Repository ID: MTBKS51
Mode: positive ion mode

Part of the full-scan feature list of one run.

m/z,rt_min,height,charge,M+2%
746.556,14.81,6.7e1,-,-
600.490,14.81,5.7e1,-,-
512.410,14.81,5.6e1,-,-
421.342,14.81,5.4e1,-,-
463.395,14.81,4.7e1,-,-
354.327,14.81,4.2e1,-,-
546.495,14.81,3.8e1,-,-
440.360,14.82,9.7e1,-,-
498.397,14.82,7.4e1,-,-
584.482,14.82,5.9e1,-,-
340.192,14.82,4.8e1,-,-
618.583,14.82,3.8e1,-,-
564.543,14.83,1.2e2,1,-
396.332,14.83,6.3e1,-,-
663.455,14.83,4.7e1,-,-
335.273,14.84,6.6e1,-,-
421.349,14.84,6.2e1,-,-
459.355,14.84,5.1e1,-,-
338.199,14.85,8.7e1,-,-
572.439,14.85,8.3e1,-,-
503.424,14.85,5.4e1,-,-
437.374,14.85,5.0e1,-,-
411.352,14.85,4.8e1,-,-
436.374,14.85,4.6e1,-,-
380.171,14.85,4.0e1,-,-
423.346,14.86,6.1e1,-,-
508.472,14.86,5.8e1,-,-
531.457,14.86,5.5e1,-,-
392.196,14.86,4.5e1,-,-
469.442,14.86,3.9e1,-,-
488.406,14.87,5.8e1,-,-
517.429,14.87,4.5e1,-,-
447.355,14.87,4.0e1,-,-
384.195,14.87,8.2e1,-,-
451.384,14.87,6.0e1,-,-
618.591,14.87,4.3e1,-,-
528.414,14.88,1.1e2,-,-
247.240,14.88,8.8e1,-,-
445.330,14.88,7.5e1,-,-
552.531,14.88,6.5e1,-,-
465.397,14.88,6.5e1,-,-
424.355,14.88,5.8e1,-,-
479.426,14.88,5.4e1,-,-
566.549,14.88,5.1e1,-,-
401.283,14.88,4.6e1,-,-
636.622,14.88,4.3e1,-,-
451.394,14.89,6.4e1,-,-
390.198,14.89,5.7e1,-,-
600.466,14.89,4.9e1,-,-
514.433,14.89,4.8e1,-,-
450.395,14.89,4.5e1,-,-
588.528,14.89,4.3e1,-,-
659.501,14.89,3.9e1,-,-
448.370,14.89,3.8e1,-,-
455.430,14.89,3.7e1,-,-
411.359,14.89,3.7e1,-,-
482.422,14.90,1.2e2,-,-
270.278,14.90,9.4e1,-,-
556.441,14.90,6.4e1,-,-
562.512,14.90,5.6e1,-,-
485.385,14.90,5.0e1,-,-
550.523,14.90,4.9e1,-,-
510.405,14.90,4.0e1,-,-
461.380,14.90,3.9e1,-,-
457.339,14.90,3.9e1,-,-
536.499,14.91,4.6e1,-,-
519.463,14.91,4.6e1,-,-
620.604,14.92,4.8e1,-,-
510.498,14.92,4.8e1,-,-
467.432,14.92,5.5e1,-,-
487.385,14.92,4.8e1,-,-
420.338,14.92,4.1e1,-,-
616.464,14.93,5.2e1,-,-
629.497,14.93,3.8e1,-,-
485.390,14.94,6.0e1,-,-
481.447,14.94,4.8e1,-,-
644.496,14.94,3.7e1,-,-
475.400,14.95,1.0e2,-,-
496.443,14.95,9.2e1,-,-
443.336,14.95,5.8e1,-,-
622.616,14.95,4.2e1,-,-
480.450,14.96,8.7e1,-,-
702.538,14.96,7.8e1,-,-
556.451,14.96,7.6e1,-,-
620.592,14.96,4.4e1,-,-
409.346,14.96,4.4e1,-,-
790.579,14.96,3.8e1,-,-
440.355,14.97,9.6e1,-,-
489.410,14.97,7.0e1,-,-
592.561,14.97,7.0e1,-,-
423.341,14.97,6.3e1,-,-
479.424,14.97,6.2e1,-,-
518.458,14.97,6.2e1,-,-
615.489,14.97,5.5e1,-,-
604.560,14.97,4.8e1,-,-
540.545,14.97,4.4e1,-,-
539.518,14.97,4.2e1,-,-
335.278,14.98,6.9e1,-,-
463.397,14.98,6.7e1,-,-
639.271,14.98,6.3e1,-,-
390.191,14.98,5.0e1,-,-
462.398,14.98,4.6e1,-,-
172.135,14.98,3.8e1,-,-
247.238,14.98,8.5e1,-,-
628.492,14.98,6.9e1,-,-
562.526,14.98,6.7e1,-,-
536.510,14.98,5.6e1,-,-
572.438,14.99,8.5e1,-,-
512.413,14.99,7.7e1,-,-
266.254,14.99,6.9e1,-,-
639.281,14.99,4.3e1,-,-
438.382,15.00,8.9e1,-,-
556.445,15.00,7.8e1,-,-
532.472,15.00,6.2e1,-,-
527.437,15.00,5.9e1,-,-
604.573,15.00,5.8e1,-,-
499.395,15.00,5.2e1,-,-
437.366,15.00,5.1e1,-,-
515.421,15.00,4.4e1,-,-
395.339,15.00,3.9e1,-,-
186.979,15.01,9.3e1,-,-
702.529,15.01,8.4e1,-,-
421.348,15.01,6.5e1,-,-
495.463,15.01,5.9e1,-,-
451.390,15.01,5.6e1,-,-
648.631,15.01,4.2e1,-,-
354.329,15.02,1.4e2,1,-
570.460,15.02,1.2e2,-,-
503.421,15.02,6.4e1,-,-
491.426,15.02,6.3e1,-,-
533.475,15.02,6.2e1,-,-
599.490,15.02,5.8e1,-,-
379.301,15.02,5.6e1,-,-
590.560,15.02,5.5e1,-,-
544.463,15.02,5.2e1,-,-
448.370,15.02,4.5e1,-,-
429.319,15.02,3.7e1,-,-
256.915,15.02,3.7e1,-,-
478.433,15.03,7.8e1,-,-
487.369,15.03,7.1e1,-,-
504.447,15.03,6.6e1,-,-
537.507,15.03,4.8e1,-,-
514.419,15.03,4.7e1,-,-
357.256,15.03,4.4e1,-,-
555.433,15.03,3.8e1,-,-
494.464,15.03,9.7e1,-,-
445.326,15.03,7.6e1,-,-
578.547,15.03,5.7e1,-,-
546.493,15.03,5.4e1,-,-
537.496,15.03,5.2e1,-,-
580.572,15.03,4.9e1,-,-
490.430,15.04,7.2e1,-,-
524.508,15.04,6.4e1,-,-
615.497,15.04,6.2e1,-,-
574.519,15.04,5.0e1,-,-
556.454,15.05,8.2e1,-,-
562.515,15.05,7.4e1,-,-
522.493,15.05,7.0e1,-,-
456.448,15.05,5.6e1,-,-
470.460,15.05,4.9e1,-,-
602.545,15.05,4.8e1,-,-
499.401,15.05,4.5e1,-,-
482.430,15.06,1.5e2,-,-
354.333,15.06,1.4e2,-,-
291.264,15.06,6.7e1,-,-
422.362,15.06,5.9e1,-,-
535.480,15.06,5.5e1,-,-
455.422,15.06,5.5e1,-,-
427.381,15.06,5.4e1,-,-
554.438,15.06,4.9e1,-,-
308.291,15.07,1.4e2,-,-
440.365,15.07,1.2e2,-,-
336.320,15.07,1.1e2,-,-
466.425,15.07,9.4e1,-,-
560.509,15.07,6.1e1,-,-
642.511,15.07,5.8e1,-,-
245.880,15.07,5.5e1,-,-
488.412,15.07,4.7e1,-,-
559.491,15.07,4.4e1,-,-
703.541,15.07,4.2e1,-,-
529.444,15.08,1.5e2,-,-
465.403,15.08,7.5e1,-,-
521.465,15.08,7.1e1,-,-
550.520,15.08,6.8e1,-,-
509.479,15.08,6.0e1,-,-
558.488,15.08,5.4e1,-,-
461.381,15.08,5.3e1,-,-
409.344,15.08,5.0e1,-,-
585.481,15.08,4.6e1,-,-
619.577,15.08,4.5e1,-,-
453.780,15.08,4.4e1,-,-
527.424,15.09,6.7e1,-,-
576.540,15.09,5.8e1,-,-
590.547,15.09,5.7e1,-,-
443.330,15.09,5.6e1,-,-
846.650,15.09,4.5e1,-,-
457.341,15.09,4.2e1,-,-
536.507,15.09,7.3e1,-,-
592.568,15.09,6.8e1,-,-
401.288,15.09,6.0e1,-,-
